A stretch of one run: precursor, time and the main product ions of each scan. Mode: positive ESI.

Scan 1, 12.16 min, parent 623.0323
289.943 106 / 290.931 55 / 329.961 51 / 331.956 112 / 333.952 59 / 351.960 98
353.954 76 / 373.964 60 / 393.969 257 / 413.975 142 / 415.972 137 / 416.973 52
455.985 145 / 457.986 88 / 475.993 234 / 477.989 426 / 540.007 1000 / 541.009 112
558.015 255 / 620.704 84 / 621.411 51 / 623.033 968

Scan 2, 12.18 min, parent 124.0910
107.064 80 / 107.081 65 / 112.048 52 / 122.098 66 / 124.091 1000

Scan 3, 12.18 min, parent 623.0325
289.945 78 / 290.927 61 / 291.938 60 / 329.954 62 / 331.952 128 / 351.959 72
352.941 61 / 373.962 57 / 393.969 323 / 395.973 57 / 413.977 168 / 415.970 191
455.985 188 / 457.983 82 / 475.992 281 / 477.991 352 / 478.995 80 / 540.006 1000
541.010 119 / 558.017 363 / 620.712 63 / 623.033 875

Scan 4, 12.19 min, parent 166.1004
95.066 57 / 96.077 50 / 106.041 48 / 108.084 46 / 109.083 112 / 124.091 1000
125.075 125 / 125.090 126 / 126.097 60 / 136.095 77 / 138.075 40 / 148.095 183
149.074 50 / 164.150 41

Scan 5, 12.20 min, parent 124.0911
96.089 48 / 106.068 92 / 107.063 98 / 122.100 157 / 124.091 1000

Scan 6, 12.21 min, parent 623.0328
216.922 49 / 226.952 52 / 269.938 49 / 289.948 78 / 290.926 64 / 311.954 50
331.953 118 / 351.958 117 / 354.945 56 / 391.983 45 / 393.968 272 / 395.968 49
413.979 191 / 415.968 171 / 455.988 251 / 457.983 62 / 475.998 238 / 477.989 412
540.005 1000 / 541.006 154 / 558.016 300 / 623.032 871

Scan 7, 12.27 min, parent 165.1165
101.087 59 / 107.065 629 / 108.051 60 / 108.089 50 / 121.082 46 / 122.075 74
123.086 80 / 124.090 1000 / 125.084 98 / 137.112 61 / 147.096 53 / 148.089 172
149.074 42 / 149.097 58 / 163.102 172

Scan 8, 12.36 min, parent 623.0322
204.975 44 / 287.948 38 / 289.943 63 / 331.953 93 / 333.949 51 / 351.959 68
393.970 177 / 413.978 127 / 415.971 136 / 455.988 181 / 457.983 64 / 475.993 187
476.995 37 / 477.989 340 / 478.984 59 / 540.006 922 / 541.011 94 / 558.017 299
623.032 1000

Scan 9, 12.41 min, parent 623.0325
269.937 40 / 289.944 79 / 309.951 44 / 329.958 53 / 331.954 106 / 351.961 91
373.962 42 / 393.970 219 / 395.970 51 / 413.977 117 / 415.972 129 / 455.987 191
457.982 52 / 475.992 236 / 477.989 383 / 540.006 1000 / 541.008 105 / 558.017 321
623.032 963

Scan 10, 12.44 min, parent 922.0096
101.077 29 / 178.977 27 / 183.147 36 / 209.062 30 / 248.892 25 / 280.890 39
282.895 30 / 319.869 30 / 353.834 27 / 540.020 27 / 572.772 26 / 602.025 29
622.033 46 / 626.736 28 / 630.822 27 / 705.992 36 / 739.961 56 / 762.022 46
801.989 32 / 922.017 1000

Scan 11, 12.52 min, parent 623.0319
287.947 51 / 289.942 78 / 290.926 46 / 329.957 45 / 331.954 133 / 333.949 49
351.960 86 / 353.954 47 / 373.962 40 / 393.970 212 / 395.965 46 / 413.977 154
415.972 120 / 455.986 215 / 457.984 74 / 475.993 231 / 477.989 386 / 478.987 52
540.006 1000 / 541.008 118 / 558.017 336 / 623.033 919

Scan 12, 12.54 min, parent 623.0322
287.949 44 / 289.942 54 / 290.928 39 / 291.941 42 / 331.953 113 / 351.959 85
353.957 46 / 373.963 43 / 393.969 208 / 395.967 42 / 413.976 144 / 415.973 138
455.986 201 / 457.984 61 / 475.993 212 / 477.989 409 / 478.987 53 / 540.006 977
541.009 136 / 558.016 328 / 559.021 41 / 623.033 1000

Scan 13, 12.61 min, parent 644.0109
176.969 65 / 180.881 61 / 219.120 66 / 250.934 173 / 258.911 78 / 281.905 76
306.990 61 / 329.000 77 / 329.989 69 / 357.206 71 / 382.237 62 / 398.187 61
449.743 62 / 467.188 72 / 467.763 62 / 484.186 85 / 493.834 80 / 521.331 70
602.022 430 / 603.030 143 / 622.014 62 / 644.017 1000

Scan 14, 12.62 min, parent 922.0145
188.883 20 / 226.875 22 / 238.888 22 / 248.901 25 / 250.943 27 / 256.963 19
266.913 19 / 268.932 18 / 286.922 22 / 301.146 26 / 362.875 22 / 363.013 20
453.958 20 / 547.903 21 / 622.035 126 / 640.251 20 / 648.556 21 / 677.966 38
705.986 50 / 790.003 20 / 790.997 23 / 922.011 1000

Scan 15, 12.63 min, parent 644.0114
234.933 71 / 250.943 51 / 259.085 51 / 266.910 60 / 284.695 65 / 344.170 51
344.876 50 / 346.737 53 / 350.830 53 / 393.973 55 / 409.704 53 / 435.798 52
479.263 51 / 490.033 61 / 506.757 52 / 538.015 75 / 582.038 94 / 602.025 312
603.020 52 / 622.022 103 / 636.231 57 / 644.011 1000

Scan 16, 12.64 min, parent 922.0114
253.037 18 / 389.024 17 / 537.820 22 / 555.883 18 / 566.425 17 / 587.235 18
614.243 17 / 622.032 184 / 623.040 22 / 661.252 18 / 677.992 34 / 705.979 49
731.951 18 / 805.064 18 / 851.923 17 / 894.549 27 / 922.010 1000

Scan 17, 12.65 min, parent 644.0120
163.069 71 / 207.964 62 / 224.944 69 / 226.896 66 / 242.958 77 / 248.911 59
268.984 65 / 300.979 67 / 373.949 75 / 393.964 64 / 434.088 62 / 455.991 225
485.743 63 / 501.968 84 / 582.008 82 / 602.025 373 / 603.035 79 / 619.970 88
621.937 61 / 622.034 127 / 641.002 77 / 644.016 1000

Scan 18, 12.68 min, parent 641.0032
204.967 58 / 243.941 59 / 250.951 70 / 288.944 57 / 290.983 85 / 310.996 55
350.863 55 / 362.965 55 / 377.816 60 / 500.914 72 / 508.572 67 / 511.040 58
520.819 57 / 534.725 64 / 540.027 68 / 582.021 112 / 602.025 1000 / 603.017 197
604.022 62 / 622.012 119 / 637.990 57 / 641.002 190

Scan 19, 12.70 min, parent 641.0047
250.940 49 / 327.961 40 / 393.971 45 / 519.996 41 / 520.031 44 / 538.014 53
563.928 41 / 582.027 52 / 602.024 1000 / 603.031 139 / 622.020 95 / 641.003 57

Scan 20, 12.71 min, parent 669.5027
539.997 130 / 602.020 249 / 603.028 58 / 621.971 61 / 622.032 1000 / 623.040 197
624.026 43 / 638.974 58 / 641.016 95 / 648.989 65

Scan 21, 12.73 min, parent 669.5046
393.957 52 / 413.982 61 / 477.990 73 / 538.022 44 / 540.009 224 / 582.012 52
602.023 186 / 603.021 50 / 622.027 1000 / 623.036 146 / 624.048 52 / 639.961 44
648.974 42

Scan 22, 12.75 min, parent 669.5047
540.006 98 / 582.017 78 / 602.024 341 / 603.026 61 / 622.028 1000 / 623.023 279
641.006 56 / 648.978 61 / 649.012 44

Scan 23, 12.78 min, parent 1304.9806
149.134 64 / 220.948 62 / 622.029 471 / 652.752 70 / 681.962 59 / 683.896 62
683.939 165 / 701.968 1000 / 702.960 213 / 703.956 308 / 711.961 178 / 841.518 76
888.024 61 / 901.834 98 / 919.804 54 / 923.111 67 / 924.064 62 / 928.408 76
957.227 60 / 982.375 55 / 1021.299 56 / 1304.991 141

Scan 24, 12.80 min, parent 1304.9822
264.235 60 / 318.942 63 / 564.747 56 / 569.231 51 / 622.029 391 / 623.027 149
638.324 57 / 683.949 193 / 685.924 52 / 685.976 70 / 701.960 1000 / 702.970 161
703.972 228 / 711.970 52 / 713.964 63 / 901.599 62 / 918.746 55 / 933.381 76
951.351 65 / 1080.941 51 / 1304.965 319

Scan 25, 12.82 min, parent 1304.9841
256.921 55 / 509.838 53 / 622.041 445 / 623.032 69 / 683.960 190 / 685.947 124
701.956 1000 / 702.957 195 / 703.952 393 / 704.960 63 / 711.961 100 / 729.827 55
739.959 67 / 856.804 79 / 921.766 62 / 1001.353 71 / 1129.072 61 / 1153.530 53
1177.024 63 / 1304.987 179

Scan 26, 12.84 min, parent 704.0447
194.018 65 / 260.891 87 / 270.969 89 / 279.935 58 / 330.960 76 / 342.897 73
457.949 68 / 471.959 68 / 476.895 65 / 539.991 73 / 574.968 96 / 582.005 60
602.026 410 / 603.022 82 / 622.034 128 / 640.993 65 / 644.012 1000 / 645.003 181
646.706 71 / 651.088 64 / 693.965 78 / 700.941 84

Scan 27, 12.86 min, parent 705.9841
324.823 48 / 417.959 46 / 539.997 54 / 562.002 70 / 582.008 74 / 582.057 53
602.023 357 / 603.030 50 / 617.965 69 / 622.027 216 / 623.036 51 / 644.012 1000
645.010 100 / 646.014 47 / 649.501 54 / 677.988 79 / 685.977 93 / 705.984 332

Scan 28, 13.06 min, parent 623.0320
287.947 42 / 289.944 64 / 290.927 46 / 329.959 43 / 331.953 118 / 351.959 88
353.955 43 / 393.970 213 / 413.976 145 / 415.972 138 / 455.987 202 / 457.983 61
475.992 231 / 477.989 368 / 478.986 41 / 540.006 1000 / 541.008 114 / 558.015 334
559.021 40 / 623.032 886

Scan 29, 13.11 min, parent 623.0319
287.948 46 / 289.943 74 / 291.938 41 / 331.953 119 / 351.961 95 / 353.956 42
373.965 43 / 393.970 235 / 413.977 152 / 415.973 143 / 455.987 203 / 457.983 65
475.994 228 / 477.989 374 / 478.989 43 / 540.006 971 / 541.008 113 / 558.016 345
559.021 40 / 623.032 1000

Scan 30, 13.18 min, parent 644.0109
168.008 53 / 206.966 82 / 269.958 77 / 296.946 66 / 393.977 75 / 395.958 60
455.978 74 / 501.983 65 / 518.013 68 / 519.009 80 / 520.002 62 / 557.945 52
562.006 76 / 582.008 273 / 583.035 55 / 598.715 52 / 601.880 69 / 602.020 541
603.027 214 / 619.992 70 / 639.949 78 / 644.010 1000

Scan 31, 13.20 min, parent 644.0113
168.004 47 / 201.971 37 / 210.923 37 / 245.932 63 / 269.948 40 / 275.911 38
292.915 37 / 393.964 70 / 413.980 37 / 415.981 39 / 455.972 50 / 456.002 52
476.014 37 / 582.009 62 / 601.951 49 / 602.024 458 / 603.023 171 / 615.981 40
617.953 40 / 617.994 50 / 637.974 91 / 644.009 1000

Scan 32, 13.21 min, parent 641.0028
279.979 49 / 290.982 45 / 374.962 44 / 531.880 41 / 538.019 75 / 540.016 80
582.014 53 / 602.021 1000 / 603.036 124 / 641.005 100

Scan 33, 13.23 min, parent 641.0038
265.133 120 / 357.737 84 / 436.046 107 / 438.931 98 / 540.004 167 / 577.772 85
582.016 172 / 583.034 84 / 602.029 1000 / 603.021 311 / 615.775 118 / 620.972 90
623.042 84 / 626.474 88 / 631.009 84 / 640.995 159

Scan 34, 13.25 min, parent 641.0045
226.031 56 / 248.974 48 / 345.093 45 / 438.846 49 / 455.988 47 / 517.995 95
538.015 78 / 540.008 51 / 582.010 181 / 602.022 1000 / 603.005 82 / 622.049 76
637.973 53

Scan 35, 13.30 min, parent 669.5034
539.996 68 / 602.019 233 / 603.040 55 / 610.031 44 / 621.968 64 / 622.031 1000
623.027 207 / 641.503 48

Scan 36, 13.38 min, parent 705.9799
161.060 75 / 445.668 77 / 453.990 53 / 518.005 55 / 539.982 66 / 557.930 82
579.995 55 / 582.015 216 / 599.962 60 / 601.846 54 / 602.021 366 / 603.033 76
622.028 83 / 644.009 1000 / 645.017 209 / 646.018 106 / 685.971 134 / 686.011 75

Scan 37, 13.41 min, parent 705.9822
300.866 58 / 339.926 78 / 374.956 63 / 413.987 90 / 558.005 67 / 562.019 94
573.970 60 / 582.015 136 / 602.024 554 / 603.023 122 / 644.014 1000 / 645.002 195
661.662 70 / 685.970 76 / 705.974 468

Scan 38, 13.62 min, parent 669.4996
321.147 42 / 415.987 60 / 456.005 63 / 558.026 48 / 582.017 80 / 602.033 108
622.030 1000 / 623.029 202 / 624.049 45

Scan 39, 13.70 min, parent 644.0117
155.000 63 / 189.967 71 / 289.111 61 / 319.199 52 / 393.969 58 / 455.985 160
477.984 74 / 500.027 52 / 539.998 123 / 562.922 64 / 582.018 54 / 602.024 494
603.020 180 / 604.026 60 / 619.960 73 / 637.976 177 / 639.967 56 / 644.008 1000

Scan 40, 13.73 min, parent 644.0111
149.953 62 / 288.930 42 / 309.946 42 / 357.242 52 / 360.990 55 / 393.952 57
455.988 103 / 476.022 48 / 499.998 44 / 518.005 86 / 540.007 54 / 541.999 72
556.168 52 / 562.010 43 / 581.944 49 / 582.010 134 / 602.024 625 / 603.022 82
604.016 83 / 637.975 88 / 639.966 83 / 644.011 1000

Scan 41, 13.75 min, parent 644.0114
247.909 59 / 248.980 70 / 251.997 64 / 270.967 85 / 285.239 56 / 330.941 60
351.960 62 / 432.960 57 / 479.032 87 / 517.999 196 / 540.005 67 / 562.017 112
582.021 68 / 584.002 61 / 599.939 62 / 601.928 85 / 602.028 870 / 603.025 115
606.416 61 / 638.995 62 / 639.971 90 / 644.011 1000

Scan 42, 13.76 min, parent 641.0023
404.799 64 / 445.166 51 / 454.071 46 / 519.996 49 / 539.996 66 / 540.048 59
547.053 54 / 582.019 87 / 601.935 56 / 602.022 1000 / 603.015 158 / 641.009 143

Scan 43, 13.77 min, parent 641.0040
125.998 53 / 359.005 53 / 442.313 48 / 540.016 58 / 541.012 51 / 547.703 49
572.789 56 / 582.036 79 / 591.958 44 / 602.025 1000 / 603.021 95 / 622.049 48
640.997 206

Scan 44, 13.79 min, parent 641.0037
259.994 43 / 311.053 50 / 332.997 65 / 347.958 67 / 455.989 45 / 496.986 59
518.009 82 / 522.002 44 / 539.996 98 / 541.993 50 / 562.009 74 / 582.012 136
601.953 81 / 602.023 1000 / 603.020 120 / 622.031 57

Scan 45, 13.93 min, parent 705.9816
290.947 57 / 313.008 52 / 330.997 64 / 333.944 53 / 429.026 52 / 466.883 66
493.936 73 / 540.008 89 / 541.978 63 / 562.005 65 / 582.032 52 / 591.161 64
602.011 403 / 610.670 57 / 622.030 118 / 637.960 56 / 643.913 75 / 644.015 1000
645.018 165 / 685.981 232 / 699.126 52 / 705.978 464

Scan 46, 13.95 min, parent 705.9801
168.996 43 / 365.845 40 / 403.023 47 / 447.119 51 / 456.004 63 / 458.875 44
468.823 47 / 478.011 71 / 489.897 48 / 493.786 48 / 507.965 45 / 519.016 58
582.000 60 / 600.650 48 / 602.027 534 / 603.029 96 / 611.962 46 / 622.039 86
644.010 1000 / 645.011 71 / 685.987 111 / 705.988 364

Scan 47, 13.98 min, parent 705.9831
162.039 67 / 339.159 50 / 520.001 50 / 538.035 56 / 562.031 71 / 582.016 153
602.021 625 / 603.035 102 / 622.021 93 / 644.016 1000 / 645.013 107 / 657.988 68
665.965 59 / 677.978 97 / 685.958 102 / 687.004 62 / 705.980 428

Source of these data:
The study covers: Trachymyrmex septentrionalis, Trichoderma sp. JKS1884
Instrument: maXis
Treatment: Trichoderma sp. JKS1884
Time: day 4
Extract: dichloromethane:methanol 2:1
Material: fungus garden
Study: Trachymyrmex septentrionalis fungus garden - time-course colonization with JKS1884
